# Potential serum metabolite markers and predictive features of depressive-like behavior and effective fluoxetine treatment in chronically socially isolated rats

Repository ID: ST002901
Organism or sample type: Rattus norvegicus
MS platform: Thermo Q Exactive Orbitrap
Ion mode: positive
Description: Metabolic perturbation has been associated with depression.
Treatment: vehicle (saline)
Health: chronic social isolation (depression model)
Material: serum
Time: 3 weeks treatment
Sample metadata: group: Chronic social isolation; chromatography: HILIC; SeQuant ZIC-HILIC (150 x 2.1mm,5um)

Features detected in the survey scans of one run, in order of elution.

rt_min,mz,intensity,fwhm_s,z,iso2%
28.51,69.0447,4.5e4,50,-,-
28.51,130.5331,3.2e4,68,-,-
28.51,131.5333,3.2e4,125,-,-
28.51,759.5695,2.8e4,98,-,-
28.51,126.0660,2.7e4,51,-,-
28.51,109.5213,2.5e4,54,-,-
28.57,83.0807,8.2e4,27,-,-
28.57,114.0548,5.8e4,47,-,-
28.57,215.9793,2.9e4,98,-,-
28.62,83.0534,9.8e4,75,-,-
28.62,101.0725,3.9e4,50,-,-
28.68,83.0520,1.2e5,30,-,-
28.68,100.0791,6.5e4,20,-,-
28.68,100.0721,4.9e4,41,-,-
28.68,83.0812,3.9e4,20,-,-
28.68,83.0475,3.2e4,108,-,-
28.68,89.5065,2.9e4,81,-,-
28.68,130.0497,2.2e4,125,-,-
28.68,105.0445,2.1e4,30,-,-
28.79,64.0160,2.8e5,30,-,-
28.79,124.0998,4.3e4,239,-,-
28.79,174.9531,3.3e4,101,-,-
28.79,123.0804,3.2e4,166,-,-
28.85,84.0572,9.2e5,17,1,-
28.85,110.5216,2.8e4,115,-,-
28.85,83.0117,2.0e4,34,-,-
28.90,60.0446,1.5e6,57,-,-
28.90,88.0391,6.6e5,34,-,-
28.90,74.0964,5.9e5,85,-,-
28.90,101.0789,4.3e5,34,-,-
28.90,102.0660,3.2e5,145,-,-
28.90,100.0715,4.9e4,24,-,-
28.90,76.0393,4.8e4,110,-,-
28.90,87.0997,3.2e4,196,-,-
28.90,283.2623,2.6e4,81,-,-
28.90,92.0367,2.6e4,222,-,-
28.90,385.3494,2.4e4,37,-,-
28.90,786.5971,2.4e4,98,-,-
28.90,282.2783,2.4e4,116,-,-
28.90,388.2530,1.9e4,101,-,-
28.90,447.3453,1.8e4,119,-,-
28.90,83.0106,1.8e4,47,-,-
28.96,101.0708,1.6e5,71,-,-
28.96,199.9749,3.4e4,61,-,-
29.02,110.0198,3.0e5,128,-,-
29.02,172.9559,6.7e4,132,-,-
29.02,87.0550,1.8e4,61,-,-
29.07,118.0860,1.0e6,103,-,-
29.07,213.9825,1.1e5,132,-,-
29.07,145.0492,6.9e4,68,-,-
29.07,369.3537,2.6e4,41,-,-
29.07,230.9145,2.5e4,97,-,-
29.13,116.0704,6.9e5,75,-,-
29.13,141.1019,3.4e4,61,-,-
29.13,127.0388,3.2e4,88,-,-
29.13,109.0222,2.3e4,81,-,-
29.19,60.0446,1.4e6,48,1,2
29.19,84.0572,8.3e5,17,-,-
29.19,83.0684,1.7e5,17,-,-
29.19,83.0804,7.3e4,58,-,-
29.19,83.0437,2.8e4,101,-,-
29.19,83.1096,2.2e4,47,-,-
29.24,83.0407,6.7e4,24,-,-
29.41,371.3705,6.1e4,72,-,-
29.41,391.3387,5.1e4,34,-,-
29.47,84.0573,6.4e5,28,-,-
29.47,83.0629,5.8e5,41,-,-
29.64,83.0802,5.2e4,42,-,-
29.64,133.0632,2.3e4,38,-,-
29.70,60.0446,6.8e5,17,-,-
29.76,81.0422,4.2e4,95,-,-
29.82,84.0576,4.7e5,17,-,-
29.82,108.0680,3.3e5,28,-,-
29.82,83.0524,6.3e4,38,-,-
29.82,129.1384,3.7e4,17,-,-
29.82,156.0418,2.6e4,21,-,-
29.82,94.0650,2.5e4,45,-,-
29.82,340.3200,2.0e4,45,-,-
29.88,60.0446,5.9e5,24,-,-
30.05,64.0159,1.8e5,21,1,-
30.16,60.0446,3.4e5,21,-,-
30.22,370.3669,2.4e5,24,1,-
30.22,390.3356,1.5e5,24,1,-
30.22,72.0807,1.5e5,21,-,-
30.22,133.0631,2.1e4,28,-,-
30.28,88.0391,6.6e5,108,-,-
30.28,116.0704,5.8e5,49,-,-
30.28,342.3357,5.0e5,21,1,-
30.28,130.0860,4.6e5,42,-,-
30.28,84.0573,4.6e5,38,-,-
30.28,64.0159,2.5e5,28,-,-
30.28,67.0417,1.8e5,67,-,-
30.28,368.3515,1.1e5,21,1,-
30.28,367.3388,6.1e4,21,-,-
30.28,82.0526,4.1e4,142,-,-
30.28,129.1383,2.9e4,24,-,-
30.34,83.0681,5.5e4,35,-,-
30.40,98.0599,1.8e5,66,-,-
30.40,124.0886,2.2e4,28,-,-
30.57,61.0398,6.3e5,42,-,-
